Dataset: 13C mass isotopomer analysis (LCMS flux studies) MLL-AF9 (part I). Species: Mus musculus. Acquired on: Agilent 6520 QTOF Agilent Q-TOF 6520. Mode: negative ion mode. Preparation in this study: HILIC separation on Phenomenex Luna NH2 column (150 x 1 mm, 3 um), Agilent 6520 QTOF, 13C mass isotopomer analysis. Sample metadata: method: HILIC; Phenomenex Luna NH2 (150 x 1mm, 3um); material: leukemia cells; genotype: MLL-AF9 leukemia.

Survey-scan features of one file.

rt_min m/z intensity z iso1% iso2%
15.90 616.231 6.1e3 1 39 -
15.90 197.807 2.2e3 - - -
15.90 501.260 1.6e3 - - -
15.90 515.271 1.3e3 - - -
15.91 260.916 2.0e3 - - -
15.91 984.439 1.4e3 1 49 -
15.91 445.199 1.3e3 - - -
15.93 195.809 1.9e3 - - -
15.93 198.952 1.8e3 - - -
15.93 261.065 1.7e3 - - -
15.93 421.102 1.6e3 - - -
15.93 456.162 1.6e3 - - -
15.93 431.178 1.3e3 - - -
15.95 324.943 3.0e3 - - -
15.95 288.947 2.8e3 - - -
15.95 196.903 1.3e3 - - -
15.98 338.887 2.9e3 - - -
15.98 168.989 2.6e3 - - -
15.98 278.918 1.3e3 - - -
16.00 390.867 4.6e3 - - -
16.00 408.877 2.1e3 - - -
16.00 559.066 2.1e3 - - -
16.00 714.211 1.7e3 - - -
16.01 330.903 5.4e3 - - -
16.01 416.861 1.4e3 - - -
16.01 398.855 1.3e3 - - -
16.03 436.807 5.2e3 - - -
16.03 195.905 1.8e3 - - -
16.03 235.178 1.7e3 - - -
16.03 358.876 1.7e3 - - -
16.05 372.857 5.2e3 - - -
16.05 454.818 3.2e3 - - -
16.05 512.791 2.4e3 - - -
16.05 476.827 1.6e3 - - -
16.05 357.836 1.3e3 - - -
16.06 392.858 4.7e3 1 23 -
16.06 436.811 4.6e3 - - -
16.06 316.878 2.9e3 - - -
16.06 514.782 2.8e3 1 22 38
16.06 176.893 2.6e3 - - -
16.06 678.236 2.3e3 - - -
16.06 435.813 2.0e3 - - -
16.06 354.851 1.9e3 - - -
16.06 237.902 1.6e3 - - -
16.06 332.903 1.6e3 - - -
16.06 158.926 1.5e3 - - -
16.06 116.928 1.4e3 - - -
16.06 572.758 1.3e3 - - -
16.08 394.846 5.3e3 1 11 -
16.08 178.883 5.0e3 - - -
16.08 196.898 3.4e3 - - -
16.08 272.881 2.8e3 - - -
16.08 514.778 2.8e3 1 21 37
16.08 315.881 2.5e3 - - -
16.08 352.852 2.5e3 - - -
16.08 494.783 2.2e3 - - -
16.08 432.824 2.0e3 - - -
16.08 412.878 2.0e3 - - -
16.08 574.755 1.5e3 - - -
16.10 96.969 5.0e3 - - -
16.10 274.875 4.5e3 1 12 -
16.10 452.825 1.9e3 1 19 -
16.10 295.879 1.8e3 - - -
16.10 776.210 1.7e3 1 26 -
16.10 278.857 1.6e3 - - -
16.10 238.903 1.5e3 - - -
16.10 132.899 1.4e3 - - -
16.10 340.878 1.3e3 - - -
16.10 496.789 1.3e3 - - -
16.10 416.856 1.2e3 - - -
16.11 336.887 3.7e3 - - -
16.11 175.946 3.5e3 - - -
16.11 235.913 3.4e3 - - -
16.11 135.894 2.6e3 - - -
16.11 78.959 2.5e3 - - -
16.11 297.866 1.9e3 - - -
16.11 468.844 1.6e3 - - -
16.11 450.834 1.6e3 - - -
16.11 391.864 1.4e3 - - -
16.11 132.895 1.3e3 - - -
16.11 373.855 1.2e3 - - -
16.13 156.934 6.0e3 - - -
16.13 292.890 1.5e3 - - -
16.13 396.851 1.2e3 - - -
16.16 133.013 2.0e3 - - -
16.20 291.028 2.1e3 - - -
16.21 991.288 3.4e3 1 44 -
16.21 275.089 3.0e3 - - -
16.21 992.091 2.3e3 - - -
16.21 826.075 2.2e3 3 78 -
16.21 825.908 1.9e3 3 110 -
16.21 991.091 1.6e3 - - -
16.23 991.487 5.7e3 1 17 -
16.23 991.690 4.2e3 - - -
16.23 991.888 3.5e3 - - -
16.25 360.136 1.8e3 - - -
16.25 380.549 1.7e3 - - -
16.25 325.024 1.2e3 - - -
16.26 458.060 4.0e3 - - -
16.26 288.936 1.8e3 - - -
16.26 243.061 1.7e3 - - -
16.28 300.039 5.6e3 - - -
16.28 759.105 1.4e3 1 42 -
16.30 317.099 6.1e3 1 23 -
16.30 679.152 1.5e3 - - -
16.31 113.035 1.8e3 - - -
16.33 285.086 1.6e3 - - -
16.35 330.910 4.0e3 - - -
16.35 132.029 3.2e3 - - -
16.35 155.045 2.7e3 - - -
16.35 235.181 1.9e3 - - -
16.35 272.884 1.4e3 - - -
16.38 384.032 3.4e3 - - -
16.38 460.027 2.2e3 - - -
16.38 276.927 1.6e3 - - -
16.38 259.060 1.2e3 - - -
16.40 440.027 5.0e3 1 33 -
16.40 420.007 4.3e3 - - -
16.40 482.007 3.5e3 1 22 -
16.40 365.060 3.4e3 - - -
16.40 422.009 2.2e3 - - -
16.40 246.060 2.0e3 - - -
16.41 366.064 2.5e3 1 31 -
16.41 725.106 1.7e3 - - -
16.43 262.057 3.7e3 - - -
16.43 781.326 2.1e3 2 87 -
16.43 405.156 1.8e3 - - -
16.45 319.077 5.3e3 1 14 -
16.45 244.045 2.0e3 - - -
16.45 156.939 1.9e3 - - -
16.45 325.034 1.7e3 - - -
16.45 437.292 1.3e3 - - -
16.46 332.913 1.9e3 - - -
16.46 338.891 1.4e3 - - -
16.48 259.921 2.5e3 - - -
16.48 685.200 2.3e3 - - -
16.48 451.298 1.4e3 - - -
16.48 331.915 1.4e3 - - -
16.50 199.804 1.3e3 - - -
16.53 234.006 2.5e3 - - -
16.53 272.089 1.8e3 - - -
16.53 271.157 1.5e3 - - -
16.53 274.057 1.2e3 - - -
16.55 309.010 2.2e3 - - -
16.55 112.039 1.7e3 - - -
16.55 189.041 1.5e3 - - -
16.55 171.139 1.4e3 - - -
16.56 82.067 5.3e3 - - -
16.56 170.045 4.2e3 - - -
16.56 160.043 2.6e3 1 18 -
16.56 206.035 2.1e3 - - -
16.56 466.998 1.7e3 - - -
16.58 445.015 3.5e3 1 17 15
16.58 353.006 2.8e3 - - -
16.58 425.018 2.1e3 1 39 -
16.58 225.007 1.9e3 - - -
16.60 369.022 2.9e3 - - -
16.60 350.050 2.7e3 - - -
16.60 351.054 2.6e3 - - -
16.60 407.002 1.7e3 - - -
16.60 230.013 1.4e3 - - -
16.61 425.090 3.2e3 - - -
16.61 404.999 2.3e3 - - -
16.61 450.950 1.6e3 - - -
16.61 663.048 1.3e3 - - -
16.65 371.974 5.4e3 - - -
16.65 87.009 4.5e3 - - -
16.65 195.031 3.5e3 - - -
16.66 113.016 4.5e3 1 13 -
16.66 85.030 4.3e3 - - -
16.66 410.081 2.4e3 - - -
16.66 324.022 1.8e3 - - -
16.66 450.944 1.4e3 - - -
16.66 424.093 1.2e3 - - -
16.68 154.995 2.9e3 - - -
16.68 299.004 1.9e3 - - -
16.71 422.086 4.5e3 1 22 -
16.73 617.238 1.6e3 - - -
16.73 196.035 1.3e3 - - -
16.75 157.013 6.0e3 - - -
16.75 621.035 4.6e3 1 28 20
16.75 162.838 2.2e3 - - -
16.75 285.097 1.5e3 - - -
16.76 131.033 2.2e3 - - -
16.76 156.938 1.6e3 - - -
16.78 237.005 2.3e3 - - -
16.78 338.893 1.5e3 - - -
16.78 452.096 1.3e3 - - -
16.80 235.181 1.9e3 - - -
16.80 155.032 1.8e3 - - -
16.80 252.922 1.3e3 - - -
16.80 338.887 1.3e3 - - -
16.81 210.990 2.2e3 - - -
16.81 970.473 1.9e3 1 52 -
16.81 583.041 1.4e3 1 58 -
16.83 194.907 1.8e3 - - -
16.85 402.995 2.7e3 - - -
16.85 288.943 1.6e3 - - -
16.86 271.999 2.4e3 - - -
16.86 288.909 2.2e3 - - -
16.86 601.008 2.0e3 - - -
16.86 489.273 1.5e3 - - -
16.88 156.942 1.5e3 - - -
16.88 292.893 1.3e3 - - -
16.90 325.030 2.4e3 - - -
16.90 214.913 1.7e3 - - -
16.90 171.139 1.3e3 - - -
16.91 259.920 3.7e3 - - -
16.91 272.091 1.7e3 - - -
16.91 331.918 1.5e3 - - -
16.93 620.019 4.9e3 - - -
16.93 288.914 2.6e3 - - -
16.93 871.406 2.0e3 1 54 22
16.93 168.041 1.4e3 - - -
16.95 117.018 3.0e3 - - -
16.95 276.931 2.4e3 - - -
16.95 764.049 1.7e3 1 27 -
16.95 171.137 1.5e3 - - -
16.95 440.869 1.2e3 - - -
16.96 260.918 2.8e3 - - -
16.96 308.077 2.0e3 1 29 -
16.96 501.264 1.6e3 - - -
16.96 209.935 1.3e3 - - -
16.98 233.923 3.4e3 - - -
16.98 193.031 2.4e3 - - -
16.98 195.034 1.5e3 - - -
17.00 337.896 1.3e3 - - -
17.01 214.915 2.0e3 - - -
17.01 635.252 1.3e3 - - -
17.01 396.863 1.3e3 - - -
17.01 472.246 1.2e3 - - -
17.03 247.041 4.2e3 1 24 -
17.03 335.900 1.4e3 - - -
17.03 346.062 1.4e3 - - -
17.05 443.131 2.0e3 - - -
17.05 136.891 1.3e3 - - -
17.05 85.029 1.2e3 - - -
17.06 129.019 4.8e3 1 17 -
17.06 519.110 1.9e3 1 52 51
17.06 338.894 1.3e3 - - -
17.08 152.984 2.3e3 - - -
17.11 441.131 4.6e3 - - -
17.11 195.809 2.1e3 - - -
17.11 196.902 1.6e3 - - -
17.11 235.178 1.6e3 - - -
17.11 635.248 1.4e3 - - -
17.11 331.101 1.3e3 - - -
17.13 184.984 3.6e3 - - -
17.13 313.907 1.8e3 - - -
17.13 156.941 1.5e3 - - -
17.15 636.245 1.8e3 - - -
17.15 327.030 1.2e3 - - -
17.15 210.987 1.2e3 - - -
17.16 249.032 2.9e3 - - -
17.18 308.075 1.6e3 - - -
17.18 501.261 1.5e3 - - -
17.20 345.090 2.4e3 - - -
17.20 472.242 1.3e3 - - -
17.21 288.910 3.3e3 - - -
17.21 160.841 2.5e3 - - -
17.21 401.016 2.3e3 - - -
17.21 214.913 2.1e3 - - -
17.21 329.922 1.6e3 - - -
17.21 287.911 1.3e3 - - -
17.23 616.234 4.9e3 - - -
17.25 143.106 2.1e3 - - -
17.26 805.982 5.7e3 - - -
17.26 288.915 2.5e3 - - -
17.26 141.016 2.0e3 - - -
17.26 386.014 1.9e3 - - -
17.26 442.134 1.5e3 - - -
17.26 705.986 1.3e3 - - -
17.28 423.991 1.8e3 - - -
17.28 442.129 1.3e3 - - -
17.30 1187.220 1.3e3 - - -
17.31 246.967 3.2e3 - - -
17.31 276.929 2.9e3 - - -
17.31 958.741 2.7e3 3 119 -
17.31 719.057 1.9e3 - - -
17.31 459.970 1.4e3 - - -
17.31 718.805 1.3e3 2 133 -
17.33 197.807 2.5e3 - - -
17.33 440.131 2.3e3 - - -
17.33 170.998 2.2e3 - - -
17.33 274.051 1.6e3 - - -
17.35 196.903 1.7e3 - - -
17.35 271.153 1.6e3 - - -
17.36 209.933 1.4e3 - - -
17.38 670.223 1.4e3 - - -
17.45 440.949 5.3e3 1 18 17
17.46 406.004 5.0e3 - - -
17.46 407.006 4.1e3 - - -
17.46 390.115 2.8e3 1 38 -
17.46 830.358 2.5e3 3 109 -
17.46 460.953 1.9e3 - - -
17.46 384.983 1.7e3 - - -
17.48 480.971 4.5e3 1 23 -
17.48 323.028 1.8e3 - - -
17.48 404.124 1.7e3 - - -
17.48 462.954 1.6e3 - - -
17.50 831.025 2.6e3 1 29 15
17.50 410.025 1.8e3 - - -
17.50 405.151 1.5e3 - - -
17.50 337.897 1.4e3 - - -
17.50 217.005 1.2e3 - - -
17.51 263.006 4.1e3 - - -
17.51 376.100 2.9e3 - - -
17.51 830.021 2.4e3 - - -
17.51 194.905 2.4e3 - - -
17.51 558.947 1.6e3 - - -
17.53 134.046 1.7e3 - - -
17.53 545.979 1.5e3 - - -
17.53 673.757 1.3e3 2 68 -
17.55 158.924 5.5e3 - - -
17.55 408.010 4.9e3 1 20 -
17.55 263.003 4.1e3 1 20 -
17.55 581.972 3.1e3 1 29 -
17.55 291.083 2.9e3 1 27 -
17.55 328.048 2.6e3 - - -
17.55 875.033 2.0e3 1 36 30
17.55 292.890 1.7e3 - - -
17.55 525.979 1.4e3 - - -
17.55 545.973 1.4e3 - - -
17.55 347.067 1.4e3 - - -
17.55 324.942 1.3e3 - - -
17.55 738.658 1.2e3 - - -
17.56 499.952 5.1e3 1 20 52
17.56 521.935 3.8e3 - - -
17.56 156.940 2.1e3 - - -
17.56 891.005 1.9e3 1 40 -
17.56 362.081 1.7e3 - - -
17.56 561.955 1.4e3 - - -
17.56 529.993 1.4e3 - - -
17.58 384.000 2.6e3 - - -
17.58 505.978 2.1e3 - - -
17.58 523.935 1.6e3 - - -
17.58 322.930 1.4e3 - - -
17.60 537.909 2.0e3 - - -
17.60 272.088 1.3e3 - - -
17.66 156.945 1.4e3 - - -
17.68 195.032 1.5e3 - - -
17.70 234.920 3.3e3 - - -
17.73 332.915 3.2e3 - - -
17.73 443.131 1.8e3 - - -
17.75 503.273 2.3e3 - - -
17.75 327.026 1.7e3 - - -
17.75 517.268 1.5e3 1 44 -
17.76 331.102 2.3e3 - - -
17.76 502.253 1.2e3 - - -
17.78 389.121 1.5e3 - - -
17.80 197.806 2.6e3 - - -
17.80 380.905 1.6e3 - - -
17.80 276.048 1.3e3 - - -
17.81 210.930 4.8e3 - - -
17.81 233.924 3.2e3 - - -
17.81 311.910 1.9e3 - - -
17.81 501.264 1.8e3 - - -
17.81 580.256 1.5e3 - - -
17.85 214.914 2.0e3 - - -
17.86 314.905 2.8e3 - - -
17.86 313.909 1.6e3 - - -
17.88 209.934 1.4e3 - - -
17.91 519.110 1.9e3 - - -
17.95 388.130 2.2e3 - - -
17.95 458.220 1.2e3 - - -
17.95 390.125 1.2e3 - - -
17.96 259.920 4.0e3 - - -
17.96 444.233 1.2e3 - - -
18.00 249.030 3.7e3 - - -
18.00 115.076 1.7e3 - - -
18.00 198.954 1.3e3 - - -
18.01 325.029 3.3e3 1 29 50
18.01 162.838 3.0e3 - - -
18.01 235.181 1.9e3 1 27 -
18.01 347.088 1.8e3 - - -
18.01 401.196 1.3e3 - - -
18.03 331.917 1.9e3 - - -
18.05 486.248 1.6e3 - - -
18.06 160.841 3.0e3 - - -
18.08 808.117 2.6e3 1 38 37
18.08 195.810 2.4e3 - - -
18.08 403.552 2.0e3 1 24 -
18.08 488.264 1.3e3 - - -
18.10 197.806 2.9e3 - - -
18.10 329.923 1.5e3 - - -
18.10 337.897 1.4e3 - - -
18.10 327.034 1.4e3 - - -
18.11 982.404 1.7e3 2 74 -
18.11 231.026 1.7e3 - - -
18.11 276.049 1.2e3 - - -
18.13 369.000 2.1e3 1 27 -
18.13 346.056 1.9e3 - - -
18.15 484.048 3.3e3 1 30 -
18.15 260.512 2.3e3 - - -
18.15 219.844 1.6e3 - - -
18.15 471.255 1.3e3 - - -
18.16 484.045 3.7e3 1 27 -
18.16 522.031 3.2e3 1 27 17
18.16 346.064 1.8e3 - - -
18.18 134.046 1.7e3 - - -
